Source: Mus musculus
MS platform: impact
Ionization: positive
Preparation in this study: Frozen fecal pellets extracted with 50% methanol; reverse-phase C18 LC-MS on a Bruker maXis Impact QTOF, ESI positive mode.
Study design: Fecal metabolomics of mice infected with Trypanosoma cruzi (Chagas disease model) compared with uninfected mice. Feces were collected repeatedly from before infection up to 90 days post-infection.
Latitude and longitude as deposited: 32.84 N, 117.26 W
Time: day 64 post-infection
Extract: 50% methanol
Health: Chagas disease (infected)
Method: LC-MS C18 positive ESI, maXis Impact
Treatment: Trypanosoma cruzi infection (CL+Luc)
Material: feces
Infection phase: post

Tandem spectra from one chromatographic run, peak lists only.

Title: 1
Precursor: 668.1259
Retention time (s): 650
mass/charge    RA
668.126        100
447.296        15
621.419        12
505.336        12
409.270        12
438.291        12
563.378        11
467.312        11
389.253        10
496.333        9
380.249        8
525.354        7
117.097        7
467.813        6
438.792        6
409.772        5
175.138        5
554.373        5

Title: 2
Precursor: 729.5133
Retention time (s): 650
mass/charge    RA
726.494        100
726.159        91
117.098        83
175.138        73
726.829        68
447.294        57
505.337        52
157.128        49
563.378        48
621.419        48
679.464        46
233.179        45
389.255        45
446.288        44
475.308        43
695.454        41
637.413        41
417.267        40

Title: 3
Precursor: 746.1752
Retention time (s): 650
mass/charge    RA
746.177        100
117.097        7
497.322        6
447.294        6
737.503        6
468.302        6
505.336        6
439.281        6
679.460        6
410.262        5
621.420        5
526.344        5
563.377        5
409.270        5
438.290        5
389.254        5
555.365        5
739.483        5

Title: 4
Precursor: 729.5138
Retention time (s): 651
mass/charge    RA
117.098        100
447.294        77
175.138        75
726.495        75
726.161        68
505.337        65
679.462        63
621.421        58
446.288        56
504.330        55
563.377        54
695.457        53
726.831        51
438.293        50
417.268        49
409.271        48
389.254        48
475.308        47

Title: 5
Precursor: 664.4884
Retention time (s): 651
mass/charge    RA
447.296        100
505.337        89
621.421        85
563.378        77
438.291        76
389.254        70
467.312        68
409.271        66
496.332        51
380.249        47
117.098        46
525.354        37
175.138        37
438.793        34
467.814        33
351.229        31
313.202        29
496.835        29

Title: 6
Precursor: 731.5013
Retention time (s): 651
mass/charge    RA
731.502        100
117.097        7
447.296        7
417.268        6
504.330        6
505.336        6
446.287        6
475.308        6
679.462        6
438.291        5
389.252        5
563.378        5
621.418        5
467.311        5
533.350        5
409.269        5
175.139        5
388.247        4

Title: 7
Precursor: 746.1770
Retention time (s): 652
mass/charge    RA
746.177        100
497.324        7
737.505        7
447.298        7
439.282        6
468.303        6
679.462        6
505.337        6
117.097        6
410.261        6
438.290        6
467.312        6
739.488        5
621.420        5
563.377        5
526.344        5
175.138        5
389.253        5

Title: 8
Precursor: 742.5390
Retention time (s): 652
mass/charge    RA
117.098        100
740.494        90
737.506        82
447.297        79
438.290        78
497.324        77
175.139        70
439.281        69
468.302        69
739.487        68
621.421        67
389.254        67
679.463        65
716.494        65
467.311        63
563.378        62
505.335        61
716.831        59

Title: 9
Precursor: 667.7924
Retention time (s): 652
mass/charge    RA
667.792        100
447.295        9
621.420        8
505.337        7
563.378        7
438.291        7
389.254        7
409.270        7
467.312        6
496.332        5
117.097        5
380.250        5
525.354        4
467.813        3
438.793        3
175.138        3
622.423        3
351.228        3

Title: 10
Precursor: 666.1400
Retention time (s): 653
mass/charge    RA
447.295        100
621.419        82
505.337        78
563.380        77
389.254        68
438.292        62
467.313        58
409.271        55
117.097        48
496.333        44
175.138        42
380.249        41
525.353        34
467.813        33
438.793        31
622.425        31
313.202        27
331.214        25

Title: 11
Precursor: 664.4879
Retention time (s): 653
mass/charge    RA
447.296        100
621.420        84
505.337        83
563.378        76
389.253        76
438.291        76
409.271        68
467.313        68
380.250        53
496.333        52
117.097        50
525.354        39
175.138        39
438.793        34
554.374        30
313.202        30
467.813        30
409.773        28

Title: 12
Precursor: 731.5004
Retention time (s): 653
mass/charge    RA
731.501        100
447.295        7
446.288        7
475.309        6
679.462        6
417.269        6
117.097        6
504.330        6
621.419        5
563.380        5
467.311        5
533.351        5
389.254        5
505.336        5
409.270        5
695.457        5
438.292        5
175.138        4

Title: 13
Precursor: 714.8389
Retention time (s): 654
mass/charge    RA
711.818        100
711.487        85
447.294        82
712.153        80
505.337        77
117.097        72
679.463        71
709.473        70
621.421        68
175.138        65
419.264        63
424.277        62
511.338        56
651.430        56
477.305        55
389.253        54
563.380        54
453.295        53

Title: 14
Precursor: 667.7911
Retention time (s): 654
mass/charge    RA
667.791        100
447.294        8
621.419        7
505.336        7
563.377        7
389.253        6
438.290        6
467.311        5
409.270        5
496.332        5
117.097        4
380.248        4
525.354        4
438.793        3
175.138        3
467.813        3
622.421        3
409.772        3

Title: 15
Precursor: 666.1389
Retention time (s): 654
mass/charge    RA
447.295        100
505.336        86
621.419        82
563.378        77
389.254        71
438.290        66
409.270        61
467.311        58
496.331        50
117.097        49
380.249        42
175.138        40
525.353        33
622.422        29
331.212        28
554.373        27
438.793        27
467.812        27

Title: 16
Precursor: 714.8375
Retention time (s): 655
mass/charge    RA
117.097        100
447.294        95
175.138        90
679.462        89
621.420        88
563.377        85
709.471        83
711.817        81
505.337        81
453.296        78
389.254        72
651.428        71
424.276        70
438.290        70
711.483        64
535.346        64
419.263        62
477.305        62

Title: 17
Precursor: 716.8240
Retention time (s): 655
mass/charge    RA
716.824        100
453.296        7
482.317        7
679.460        7
447.294        7
424.276        6
505.336        6
409.271        6
467.311        6
389.254        6
621.418        6
438.291        6
709.471        6
117.098        6
419.264        5
511.336        5
563.377        5
395.254        5

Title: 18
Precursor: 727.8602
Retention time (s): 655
mass/charge    RA
447.295        100
505.336        93
117.097        88
621.419        85
679.461        83
446.287        81
175.138        80
725.487        75
475.308        73
504.329        72
563.377        69
389.254        66
438.291        65
388.247        64
695.457        64
417.266        61
409.271        59
725.822        59

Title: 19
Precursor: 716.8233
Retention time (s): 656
mass/charge    RA
716.824        100
453.295        7
424.275        7
447.294        7
117.097        6
482.316        6
438.290        6
679.460        6
505.336        6
467.310        6
389.253        6
709.470        5
621.420        5
419.264        5
563.377        5
395.253        5
511.337        5
409.269        5

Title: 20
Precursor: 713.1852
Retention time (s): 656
mass/charge    RA
679.461        100
117.097        100
447.295        98
482.317        97
453.296        96
709.471        93
438.291        90
424.275        89
505.336        86
409.269        85
175.139        85
419.264        83
511.338        82
563.376        78
621.417        77
389.253        76
477.305        71
651.428        68

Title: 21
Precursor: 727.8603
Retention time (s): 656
mass/charge    RA
117.097        100
447.293        98
505.335        92
475.309        91
621.417        85
175.138        85
679.459        83
563.377        82
446.287        81
389.253        80
417.267        78
725.489        74
438.290        74
504.329        71
496.330        68
695.454        67
388.248        66
409.269        65

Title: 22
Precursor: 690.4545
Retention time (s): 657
mass/charge    RA
667.792        100
667.458        86
668.126        72
687.138        41
687.473        34
668.460        31
686.803        23
687.806        17
668.794        11
688.139        8
671.195        6
117.096        4
669.126        4
447.294        4
389.254        4
688.473        4
175.137        3
671.447        3

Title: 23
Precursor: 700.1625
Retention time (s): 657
mass/charge    RA
697.142        100
696.808        60
697.475        58
697.811        33
117.097        25
175.138        24
447.294        22
679.460        21
682.465        20
682.133        20
460.304        19
433.280        18
389.252        18
621.420        18
467.310        17
665.444        17
157.127        16
505.335        16

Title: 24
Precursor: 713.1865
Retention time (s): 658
mass/charge    RA
709.472        100
117.098        97
679.463        96
482.318        94
447.295        93
453.297        89
424.276        87
621.420        87
175.138        82
467.311        82
409.270        82
651.430        80
563.376        77
419.264        77
511.339        77
505.337        75
389.254        75
438.291        75

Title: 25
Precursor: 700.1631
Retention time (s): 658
mass/charge    RA
697.146        100
697.478        67
696.810        66
117.098        57
447.296        52
679.461        46
460.305        45
505.337        44
433.280        44
175.138        43
563.377        40
431.283        39
621.421        39
491.319        38
489.326        38
607.407        36
467.312        36
389.255        36

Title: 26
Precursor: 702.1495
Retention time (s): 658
mass/charge    RA
702.150        100
447.297        9
431.283        9
438.292        8
117.098        8
489.322        8
409.271        8
679.462        7
505.336        7
460.304        7
682.469        7
433.281        7
621.419        7
518.346        7
402.262        6
665.448        6
682.135        6
467.313        6

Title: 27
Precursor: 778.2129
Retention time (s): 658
mass/charge    RA
117.097        100
774.857        97
175.139        91
775.193        89
775.527        59
157.128        56
505.339        51
233.179        50
621.418        47
468.304        45
563.378        44
447.296        44
679.462        43
186.129        43
438.290        42
737.506        40
731.166        39
99.088         39

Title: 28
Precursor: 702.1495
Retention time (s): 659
mass/charge    RA
702.150        100
460.306        8
679.463        7
447.295        7
117.097        7
438.292        7
431.283        7
433.279        7
489.325        7
402.261        7
563.378        6
621.419        6
467.312        6
505.337        6
491.322        6
409.271        6
389.254        5
665.444        5

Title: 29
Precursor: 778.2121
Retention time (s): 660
mass/charge    RA
117.097        100
774.857        87
175.139        69
775.191        68
157.128        61
447.295        59
737.504        55
679.461        55
233.179        53
505.336        51
774.522        48
389.254        47
115.081        46
99.087         45
775.524        44
432.274        44
548.356        44
461.293        43

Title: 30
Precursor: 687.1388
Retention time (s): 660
mass/charge    RA
687.140        100
667.458        28
667.794        26
668.126        15
679.459        11
447.294        10
438.292        10
563.378        10
467.313        10
621.420        10
389.255        9
496.333        9
505.337        8
409.270        8
117.097        7
668.461        7
380.250        7
175.138        6
